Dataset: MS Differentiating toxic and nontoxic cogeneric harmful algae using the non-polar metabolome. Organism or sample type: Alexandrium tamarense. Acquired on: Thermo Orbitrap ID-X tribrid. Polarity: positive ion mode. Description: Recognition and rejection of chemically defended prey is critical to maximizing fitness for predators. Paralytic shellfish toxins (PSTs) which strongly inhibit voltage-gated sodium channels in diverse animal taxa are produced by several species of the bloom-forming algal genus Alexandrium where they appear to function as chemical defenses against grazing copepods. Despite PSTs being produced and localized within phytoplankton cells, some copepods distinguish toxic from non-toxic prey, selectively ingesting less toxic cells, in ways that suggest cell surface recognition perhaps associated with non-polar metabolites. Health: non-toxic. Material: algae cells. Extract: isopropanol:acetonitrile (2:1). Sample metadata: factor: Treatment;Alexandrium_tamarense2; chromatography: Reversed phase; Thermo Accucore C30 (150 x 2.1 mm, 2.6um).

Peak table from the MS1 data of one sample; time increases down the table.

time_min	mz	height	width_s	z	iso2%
0.82	314.196	2.3e6	5	1	-
0.82	332.170	2.1e6	4	1	-
0.82	269.138	1.7e6	4	-	-
0.82	244.154	1.6e6	3	-	-
0.82	286.165	1.3e6	4	-	-
0.82	288.144	6.5e5	4	-	-
0.83	274.165	4.2e6	4	1	-
0.83	300.181	3.3e6	7	1	-
0.83	316.212	3.1e6	7	1	-
0.83	272.186	2.0e6	4	1	-
0.83	255.123	1.6e6	3	-	-
0.83	315.180	1.4e6	4	1	-
0.83	209.117	1.2e6	4	-	-
0.83	257.138	1.2e6	4	-	-
0.83	191.107	1.2e6	4	-	-
0.83	348.202	1.1e6	7	-	-
0.83	290.196	7.0e5	5	-	-
0.83	225.112	6.4e5	5	-	-
0.83	237.112	5.7e5	4	-	-
0.84	286.201	4.6e6	4	1	-
0.84	332.207	4.1e6	5	1	-
0.84	330.191	2.4e6	6	1	-
0.84	360.202	2.4e6	8	-	-
0.84	205.122	2.2e6	4	-	-
0.84	223.133	2.0e6	4	1	-
0.84	390.212	1.5e6	7	1	-
0.84	346.186	1.4e6	6	1	-
0.84	372.202	1.3e6	7	1	-
0.84	402.212	1.2e6	7	1	-
0.84	271.154	1.1e6	6	-	-
0.84	302.160	1.0e6	4	-	-
0.84	299.149	1.0e6	5	-	-
0.84	334.186	8.6e5	4	-	-
0.84	304.212	8.4e5	7	-	-
0.84	314.160	8.1e5	6	-	-
0.84	177.127	7.5e5	4	-	-
0.84	845.500	6.8e5	4	-	-
0.84	326.196	6.1e5	5	-	-
0.84	344.170	5.9e5	5	-	-
0.84	267.123	5.8e5	5	-	-
0.84	163.112	5.6e5	4	-	-
0.84	343.175	5.5e5	7	-	-
0.84	241.143	4.0e6	4	1	-
0.84	376.233	3.8e6	5	1	-
0.84	404.228	2.1e6	7	1	-
0.84	356.207	1.3e6	7	-	-
0.84	265.144	8.7e5	6	-	-
0.84	432.223	8.2e5	6	-	-
0.84	359.206	7.7e5	4	-	-
0.84	428.228	7.7e5	7	-	-
0.84	251.128	7.4e5	5	-	-
0.84	398.217	6.9e5	9	-	-
0.84	458.238	6.8e5	7	-	-
0.84	336.217	6.5e5	4	-	-
0.84	211.133	6.2e5	7	-	-
0.84	522.364	5.8e5	3	-	-
0.85	404.264	4.0e6	10	1	-
0.85	258.170	3.4e6	4	1	-
0.85	374.217	3.3e6	6	1	-
0.85	430.244	2.0e6	8	1	-
0.85	400.233	1.9e6	9	1	-
0.85	416.228	1.8e6	7	1	-
0.85	386.217	1.8e6	7	1	-
0.85	253.143	1.6e6	5	1	-
0.85	237.149	1.6e6	7	-	-
0.85	311.185	1.5e6	7	-	-
0.85	301.165	1.4e6	4	-	-
0.85	239.128	1.4e6	5	-	-
0.85	341.196	1.4e6	9	-	-
0.85	313.165	1.1e6	6	-	-
0.85	342.191	1.0e6	6	1	-
0.85	472.254	9.8e5	8	-	-
0.85	358.186	9.0e5	7	-	-
0.85	256.154	9.0e5	4	-	-
0.85	434.238	8.8e5	7	-	-
0.85	339.180	8.8e5	7	-	-
0.85	562.322	8.7e5	12	-	-
0.85	298.201	8.1e5	4	-	-
0.85	325.165	7.9e5	7	-	-
0.85	369.191	7.7e5	6	-	-
0.85	284.186	7.3e5	5	-	-
0.85	392.228	7.0e5	7	-	-
0.85	235.133	6.8e5	6	-	-
0.85	298.165	6.5e5	4	-	-
0.85	357.191	6.4e5	7	-	-
0.85	193.122	6.1e5	5	-	-
0.85	179.107	5.6e5	7	-	-
0.85	328.176	5.5e5	8	-	-
0.86	402.249	3.9e6	10	-	-
0.86	344.207	3.8e6	6	1	-
0.86	358.222	3.6e6	7	1	-
0.86	300.217	3.0e6	4	1	-
0.86	255.159	2.9e6	4	1	-
0.86	316.175	2.2e6	6	1	-
0.86	318.227	1.8e6	5	-	-
0.86	362.217	1.7e6	8	1	-
0.86	462.270	1.5e6	9	1	-
0.86	348.238	1.4e6	6	-	-
0.86	460.254	1.3e6	8	-	-
0.86	327.180	1.2e6	7	-	-
0.86	219.138	1.2e6	5	-	-
0.86	448.254	1.2e6	7	1	-
0.86	281.138	1.1e6	5	-	-
0.86	334.222	1.0e6	6	-	-
0.86	446.238	1.0e6	7	1	-
0.86	406.244	9.5e5	7	-	-
0.86	371.206	8.0e5	7	-	-
0.86	309.170	7.7e5	8	-	-
0.86	388.197	7.2e5	5	-	-
0.86	376.197	6.6e5	6	-	-
0.86	295.154	6.4e5	7	-	-
0.86	476.249	6.3e5	7	-	-
0.86	249.149	6.2e5	7	-	-
0.86	383.206	5.9e5	8	-	-
0.86	378.249	5.8e5	7	-	-
0.86	311.149	5.5e5	6	-	-
0.87	390.249	2.2e6	9	1	-
0.87	442.244	1.0e6	7	-	-
0.87	320.207	9.3e5	7	-	-
0.87	959.531	8.2e5	4	1	-
0.87	490.265	7.3e5	9	-	-
0.87	279.159	7.0e5	8	-	-
0.88	446.275	3.3e6	9	1	-
0.88	372.238	3.2e6	7	1	-
0.88	560.343	2.9e6	4	1	-
0.88	370.222	1.2e6	9	1	-
0.88	434.275	1.0e6	10	1	-
0.88	195.138	9.8e5	6	-	-
0.88	645.413	7.4e5	4	1	-
0.88	412.233	6.1e5	8	-	-
0.88	385.222	5.7e5	9	-	-
0.89	388.233	4.4e6	7	1	-
0.89	344.243	3.6e6	7	1	-
0.89	328.212	3.0e6	7	1	-
0.89	418.244	2.7e6	8	1	-
0.89	414.249	2.2e6	9	-	-
0.89	444.259	2.1e6	9	1	-
0.89	370.259	1.9e6	8	-	-
0.89	283.154	1.8e6	8	1	-
0.89	299.185	1.7e6	5	1	-
0.89	356.243	1.6e6	9	1	-
0.89	476.285	1.5e6	12	1	-
0.89	384.238	1.4e6	8	1	-
0.89	325.201	1.2e6	7	-	-
0.89	462.306	1.2e6	12	1	-
0.89	546.327	1.2e6	15	1	-
0.89	504.280	1.1e6	7	1	-
0.89	251.164	1.1e6	6	-	-
0.89	518.296	1.1e6	10	1	-
0.89	420.259	1.1e6	11	-	-
0.89	213.149	1.0e6	4	-	-
0.89	364.233	1.0e6	7	-	-
0.89	233.154	1.0e6	4	-	-
0.89	343.212	1.0e6	6	-	-
0.89	486.270	9.9e5	9	-	-
0.89	456.259	9.7e5	10	-	-
0.89	544.312	9.1e5	12	-	-
0.89	534.327	8.8e5	8	1	-
0.89	362.254	8.6e5	10	-	-
0.89	586.359	8.4e5	14	-	-
0.89	470.275	8.3e5	12	-	-
0.89	406.280	7.4e5	6	-	-
0.89	506.296	7.1e5	12	-	-
0.89	502.265	7.0e5	9	-	-
0.89	489.269	7.0e5	4	-	-
0.89	560.307	6.9e5	11	-	-
0.89	353.196	6.4e5	9	-	-
0.89	440.264	6.2e5	10	-	-
0.89	293.175	6.1e5	7	-	-
0.90	314.233	4.3e6	4	1	-
0.90	416.264	3.8e6	11	1	-
0.90	388.269	3.7e6	10	1	-
0.90	269.175	3.5e6	4	1	-
0.90	386.254	3.0e6	10	1	-
0.90	171.149	2.3e6	3	-	-
0.90	342.227	2.1e6	7	-	-
0.90	474.306	2.1e6	13	1	-
0.90	458.275	2.1e6	12	-	-
0.90	297.170	2.0e6	8	1	-
0.90	267.159	1.9e6	5	1	-
0.90	474.270	1.8e6	9	1	-
0.90	392.264	1.8e6	4	1	-
0.90	428.264	1.8e6	12	-	-
0.90	488.285	1.6e6	12	1	-
0.90	502.301	1.5e6	13	-	-
0.90	516.317	1.5e6	13	-	-
0.90	351.180	1.4e6	4	1	-
0.90	500.285	1.1e6	9	-	-
0.90	281.175	1.0e6	7	-	-
0.90	355.212	1.0e6	8	-	-
0.90	528.317	9.9e5	10	-	-
0.90	530.296	9.5e5	10	-	-
0.90	312.217	9.0e5	5	-	-
0.90	403.252	8.7e5	10	-	-
0.90	313.201	8.1e5	12	-	-
0.90	345.272	7.8e5	3	-	-
0.90	516.280	7.6e5	10	-	-
0.90	478.301	7.6e5	8	-	-
0.90	609.436	6.9e5	4	-	-
0.90	337.201	5.8e5	12	-	-
